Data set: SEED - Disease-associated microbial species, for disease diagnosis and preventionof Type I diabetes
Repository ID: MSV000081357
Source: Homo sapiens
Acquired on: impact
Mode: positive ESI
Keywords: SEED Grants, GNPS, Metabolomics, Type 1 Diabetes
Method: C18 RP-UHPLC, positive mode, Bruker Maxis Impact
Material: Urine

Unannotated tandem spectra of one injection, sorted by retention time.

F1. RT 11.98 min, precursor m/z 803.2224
MZ <- c(158.964, 226.952, 362.927, 706.149, 706.494, 706.823, 707.159, 754.847, 755.190, 755.513, 766.013, 783.543, 783.878, 784.058, 784.210, 784.316, 784.546, 784.875, 785.209, 785.516, 788.526, 788.777, 799.204, 799.545, 799.771, 799.880, 800.211, 800.553, 800.879, 801.545, 803.224)
int <- c(13, 71, 13, 16, 29, 21, 15, 18, 33, 24, 22, 581, 657, 17, 449, 14, 262, 103, 26, 15, 20, 27, 50, 132, 18, 98, 35, 27, 15, 20, 999)

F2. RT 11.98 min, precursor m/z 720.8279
MZ <- c(175.130, 226.952, 243.944, 380.247, 389.253, 409.270, 447.296, 525.353, 563.385, 621.415, 679.464, 685.451, 685.709, 685.959, 700.216, 700.467, 700.722, 706.152, 706.484, 707.717, 717.989, 718.218, 718.473, 718.724, 718.977, 719.232, 720.827)
int <- c(91, 300, 116, 83, 140, 99, 85, 87, 109, 82, 167, 91, 148, 129, 129, 125, 151, 127, 141, 91, 97, 132, 134, 235, 161, 87, 999)

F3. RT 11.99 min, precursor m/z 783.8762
MZ <- c(226.948, 409.274, 438.290, 496.331, 706.152, 706.488, 706.814, 707.160, 766.004, 766.262, 766.506, 766.750, 780.520, 780.768, 781.018, 781.272, 781.533, 782.008, 783.877)
int <- c(7, 5, 7, 5, 5, 16, 6, 5, 12, 11, 10, 7, 15, 20, 11, 12, 6, 6, 999)

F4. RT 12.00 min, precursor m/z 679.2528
MZ <- c(226.953, 327.228, 337.051, 337.105, 338.109, 339.115, 365.064, 365.137, 366.140, 367.140, 609.485, 663.444, 663.694, 663.949, 664.195, 664.444, 675.708, 675.941, 676.180, 676.452, 676.684, 677.443, 677.557, 677.703)
int <- c(25, 49, 22, 487, 118, 24, 24, 999, 277, 35, 47, 80, 98, 103, 29, 30, 43, 31, 41, 34, 22, 41, 83, 40)

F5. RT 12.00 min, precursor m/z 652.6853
MZ <- c(226.952, 337.105, 338.108, 339.109, 652.687)
int <- c(22, 999, 155, 29, 191)

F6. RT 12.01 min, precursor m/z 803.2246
MZ <- c(216.925, 226.951, 362.932, 467.321, 706.148, 706.493, 706.821, 755.190, 766.002, 766.251, 783.542, 783.785, 783.876, 784.096, 784.209, 784.352, 784.544, 784.873, 785.198, 788.039, 788.272, 788.525, 791.522, 799.215, 799.280, 799.549, 799.790, 799.880, 800.015, 800.212, 801.604, 803.223)
int <- c(11, 62, 11, 13, 23, 21, 14, 15, 13, 15, 370, 15, 466, 10, 338, 11, 163, 99, 30, 11, 19, 15, 15, 27, 11, 84, 12, 89, 12, 38, 13, 999)

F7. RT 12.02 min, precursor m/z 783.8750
MZ <- c(226.951, 409.269, 467.312, 525.349, 703.519, 706.151, 706.490, 706.818, 766.013, 766.253, 766.502, 766.753, 767.006, 780.523, 780.622, 780.765, 781.020, 781.272, 781.520, 781.770, 783.877)
int <- c(10, 5, 7, 8, 11, 13, 13, 11, 10, 14, 12, 7, 8, 15, 5, 22, 21, 10, 17, 7, 999)

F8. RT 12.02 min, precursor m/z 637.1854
MZ <- c(90.977, 117.088, 158.963, 226.951, 337.104, 362.924, 430.917, 619.665, 634.445, 635.011, 635.223, 635.396, 635.462, 637.183)
int <- c(122, 38, 474, 999, 47, 104, 39, 32, 135, 48, 52, 73, 118, 731)

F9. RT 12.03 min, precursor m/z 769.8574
MZ <- c(158.964, 226.951, 294.934, 362.929, 419.255, 430.914, 703.526, 704.531, 705.517, 706.144, 706.492, 706.818, 725.495, 732.998, 733.237, 733.487, 733.751, 749.839, 754.999, 755.244, 755.504, 755.754, 755.996, 766.002, 766.256, 766.506, 766.757, 766.843, 767.008, 767.237, 767.528, 767.606, 767.758, 769.860)
int <- c(49, 378, 30, 110, 36, 49, 682, 308, 42, 98, 89, 62, 33, 41, 80, 75, 33, 52, 66, 149, 147, 99, 35, 74, 183, 241, 155, 29, 87, 40, 35, 29, 40, 999)

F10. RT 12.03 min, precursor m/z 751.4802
MZ <- c(419.254, 703.526, 704.528, 705.534, 706.150, 706.485, 706.548, 706.821, 707.154, 707.490, 707.824, 721.984, 722.482, 725.160, 725.497, 725.834, 726.175, 726.507, 732.983, 733.235, 733.488, 733.738, 733.992, 747.749, 748.001, 749.443, 749.508, 749.598, 749.845)
int <- c(101, 999, 535, 125, 423, 500, 32, 347, 200, 54, 21, 32, 32, 49, 78, 88, 52, 27, 57, 175, 98, 53, 22, 31, 25, 50, 176, 22, 230)

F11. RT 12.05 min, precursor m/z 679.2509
MZ <- c(226.952, 337.104, 338.108, 365.044, 365.135, 366.139, 367.141, 609.479, 663.443, 663.696, 663.937, 664.202, 664.443, 675.708, 675.933, 676.134, 676.455, 677.461, 677.563, 677.696)
int <- c(48, 500, 87, 22, 999, 231, 42, 23, 73, 64, 51, 36, 30, 33, 21, 23, 26, 60, 71, 41)

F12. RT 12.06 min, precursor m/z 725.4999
MZ <- c(706.152, 706.486, 706.820, 707.157, 707.489, 707.824, 710.977, 711.222, 711.473, 711.724, 721.981, 722.233, 722.482, 722.734, 722.986, 723.998, 725.499)
int <- c(999, 985, 604, 248, 89, 32, 37, 28, 36, 21, 62, 154, 139, 86, 44, 51, 272)

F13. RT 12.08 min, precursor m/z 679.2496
MZ <- c(226.951, 337.105, 338.109, 365.137, 366.138, 367.141, 663.446, 663.689, 663.942, 664.198, 676.458, 676.590, 676.796, 677.134, 677.452, 677.573, 677.708)
int <- c(28, 413, 130, 999, 229, 24, 67, 74, 63, 30, 42, 23, 23, 24, 48, 50, 34)

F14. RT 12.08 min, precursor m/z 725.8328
MZ <- c(706.152, 706.486, 706.820, 707.155, 707.490, 707.823, 710.978, 711.224, 711.472, 721.985, 722.235, 722.481, 722.732, 722.982, 723.242, 723.996, 724.252, 725.836)
int <- c(875, 999, 537, 238, 96, 23, 30, 39, 32, 30, 109, 135, 86, 48, 26, 34, 65, 267)

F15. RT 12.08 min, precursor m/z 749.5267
MZ <- c(216.923, 226.955, 329.245, 419.251, 420.255, 703.386, 703.526, 704.527, 705.535, 706.152, 706.487, 706.822, 707.154, 707.487, 724.829, 725.154, 725.500, 725.836, 726.170, 726.495, 726.842, 732.989, 733.237, 733.488, 733.737, 733.986, 734.493, 734.992, 745.991, 746.233, 746.436, 747.247, 747.489, 747.608, 747.743, 747.992)
int <- c(25, 41, 27, 130, 45, 33, 999, 502, 112, 684, 642, 392, 228, 83, 110, 89, 354, 300, 159, 71, 33, 96, 209, 165, 62, 40, 29, 29, 40, 28, 36, 49, 60, 33, 111, 85)

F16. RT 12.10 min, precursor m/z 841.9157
MZ <- c(158.963, 186.123, 226.952, 227.958, 294.938, 362.927, 419.251, 430.915, 431.915, 498.899, 525.354, 703.472, 703.526, 704.528, 705.534, 706.486, 771.520, 772.524, 773.532, 783.536, 783.873, 784.209, 802.906, 817.569, 818.224, 818.558, 818.836, 818.900, 819.229, 819.548, 821.551, 839.188, 839.317, 839.506, 839.571, 841.921)
int <- c(52, 20, 411, 27, 49, 100, 17, 109, 25, 26, 15, 26, 341, 205, 35, 21, 87, 40, 15, 32, 26, 24, 16, 16, 96, 143, 21, 63, 50, 16, 17, 20, 29, 68, 50, 999)

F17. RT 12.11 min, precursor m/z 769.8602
MZ <- c(90.978, 158.964, 226.951, 294.940, 362.928, 419.258, 430.915, 635.463, 703.526, 704.532, 705.536, 706.154, 706.486, 706.823, 722.477, 725.497, 725.833, 726.170, 732.992, 733.237, 733.486, 733.742, 755.005, 755.255, 755.494, 755.748, 756.019, 766.014, 766.257, 766.510, 766.750, 767.013, 767.234, 767.529, 767.735, 769.859)
int <- c(42, 178, 999, 104, 306, 47, 166, 47, 833, 360, 72, 133, 86, 85, 47, 68, 117, 56, 57, 88, 117, 85, 93, 157, 91, 76, 51, 69, 185, 266, 148, 85, 62, 58, 42, 729)

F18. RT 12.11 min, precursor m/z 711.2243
MZ <- c(158.962, 216.922, 226.951, 243.942, 365.135, 366.140, 674.687, 686.802, 687.149, 696.216, 696.466, 696.724, 699.958, 700.223, 706.476, 706.818, 707.159, 707.252, 707.489, 707.581, 707.722, 707.823, 707.966, 708.054, 708.157, 708.486, 708.587, 709.486, 709.587, 711.224)
int <- c(30, 31, 48, 29, 72, 58, 23, 32, 21, 22, 25, 27, 23, 23, 32, 84, 244, 21, 999, 138, 34, 539, 31, 31, 222, 88, 151, 167, 45, 411)

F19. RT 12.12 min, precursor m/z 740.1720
MZ <- c(158.963, 226.951, 265.963, 703.529, 706.159, 706.967, 710.972, 711.234, 711.471, 715.483, 715.819, 716.152, 721.984, 722.229, 722.481, 722.725, 722.984, 723.225, 723.969, 724.263, 724.503, 736.491, 736.748, 736.977, 737.504, 738.507, 740.177)
int <- c(129, 266, 128, 88, 77, 60, 120, 75, 93, 183, 162, 112, 504, 800, 409, 285, 196, 99, 86, 119, 99, 200, 147, 104, 121, 133, 999)

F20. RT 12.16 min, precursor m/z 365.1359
MZ <- c(90.977, 158.963, 184.888, 226.952, 365.136)
int <- c(999, 713, 30, 383, 380)

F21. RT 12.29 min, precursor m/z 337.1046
MZ <- c(84.960, 149.059, 158.928, 176.937, 186.923, 194.947, 204.936, 214.920, 215.021, 222.943, 227.883, 232.930, 248.906, 250.938, 257.906, 263.907, 265.132, 272.919, 279.897, 286.848, 297.904, 304.899, 335.185, 337.105)
int <- c(189, 44, 77, 137, 119, 98, 67, 98, 61, 66, 40, 145, 44, 296, 49, 55, 56, 43, 40, 41, 46, 45, 70, 999)
